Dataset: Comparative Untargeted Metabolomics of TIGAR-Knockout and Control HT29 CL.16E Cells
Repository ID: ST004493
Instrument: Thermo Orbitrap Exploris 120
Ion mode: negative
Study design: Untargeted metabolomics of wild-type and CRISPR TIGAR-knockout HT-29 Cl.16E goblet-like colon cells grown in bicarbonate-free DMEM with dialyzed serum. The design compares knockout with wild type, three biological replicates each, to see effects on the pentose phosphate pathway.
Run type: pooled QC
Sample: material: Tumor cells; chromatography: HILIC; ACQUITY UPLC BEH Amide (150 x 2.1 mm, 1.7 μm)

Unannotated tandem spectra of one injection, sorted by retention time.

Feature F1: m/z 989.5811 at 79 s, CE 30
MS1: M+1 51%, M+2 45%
202.079   100.0 / 202.102   5.3 / 203.086   45.1
611.466   3.1

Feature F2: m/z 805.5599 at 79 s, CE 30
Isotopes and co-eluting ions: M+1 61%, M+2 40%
121.974   3.2 / 202.079   100.0 / 202.102   5.6
203.086   45.7 / 224.850   2.7 / 255.234   3.9
256.049   3.1 / 281.249   3.2 / 304.355   2.8
337.212   3.2 / 347.782   2.8 / 524.621   3.4
530.375   2.5

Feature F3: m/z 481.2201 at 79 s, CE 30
143.072   9.1 / 149.061   94.3 / 150.065   7.3
153.115   3.2 / 202.055   6.0 / 202.079   100.0
203.087   57.3 / 224.069   3.8 / 445.242   24.8

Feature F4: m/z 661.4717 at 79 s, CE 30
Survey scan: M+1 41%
135.945   4.1 / 155.108   4.4 / 202.079   100.0
203.086   49.1 / 286.094   3.0 / 597.274   3.6

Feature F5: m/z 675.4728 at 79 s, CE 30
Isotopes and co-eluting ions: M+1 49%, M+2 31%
94.999   3.0 / 135.945   3.3 / 202.055   6.6
202.079   100.0 / 203.087   52.5 / 296.706   3.3
339.199   3.3

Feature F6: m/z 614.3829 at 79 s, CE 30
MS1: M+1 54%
78.959   10.7 / 93.858   2.9 / 96.969   4.4
104.995   3.4 / 117.004   2.8 / 152.996   3.3
202.079   100.0 / 202.102   6.5 / 203.086   42.8
226.998   3.6 / 281.248   40.9 / 282.253   3.3
463.652   2.6 / 589.422   3.3

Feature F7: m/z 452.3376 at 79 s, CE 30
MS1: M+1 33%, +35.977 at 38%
69.925   2.7 / 80.958   3.5 / 165.056   21.8
202.079   100.0 / 203.086   47.0 / 343.663   3.0
379.275   2.8 / 382.701   3.2

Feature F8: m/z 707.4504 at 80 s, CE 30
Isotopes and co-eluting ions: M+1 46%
122.975   3.1 / 167.044   2.8 / 202.055   6.7
202.079   100.0 / 202.102   6.0 / 203.086   56.3
281.246   3.3 / 566.010   2.9

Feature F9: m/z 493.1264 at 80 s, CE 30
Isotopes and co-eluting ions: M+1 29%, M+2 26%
102.104   3.2 / 201.070   4.0 / 202.079   100.0
203.086   51.1 / 406.038   3.0

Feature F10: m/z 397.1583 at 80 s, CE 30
61.989   4.7 / 202.079   13.0 / 203.086   6.4
224.092   3.8 / 242.103   8.3 / 339.199   83.9
340.203   10.0 / 352.040   100.0

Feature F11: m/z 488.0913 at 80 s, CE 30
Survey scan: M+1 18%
122.976   3.2 / 180.079   3.0 / 200.050   7.2
202.057   2.4 / 202.079   100.0 / 202.102   5.2
203.086   44.5 / 224.069   5.5 / 227.068   4.1
319.685   2.9 / 359.995   3.0 / 464.912   2.7

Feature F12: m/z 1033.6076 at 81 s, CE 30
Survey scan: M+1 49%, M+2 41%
158.922   3.7 / 202.079   100.0 / 203.086   61.4
382.936   3.0 / 477.567   3.6 / 503.563   3.0
669.298   4.0 / 996.865   3.7
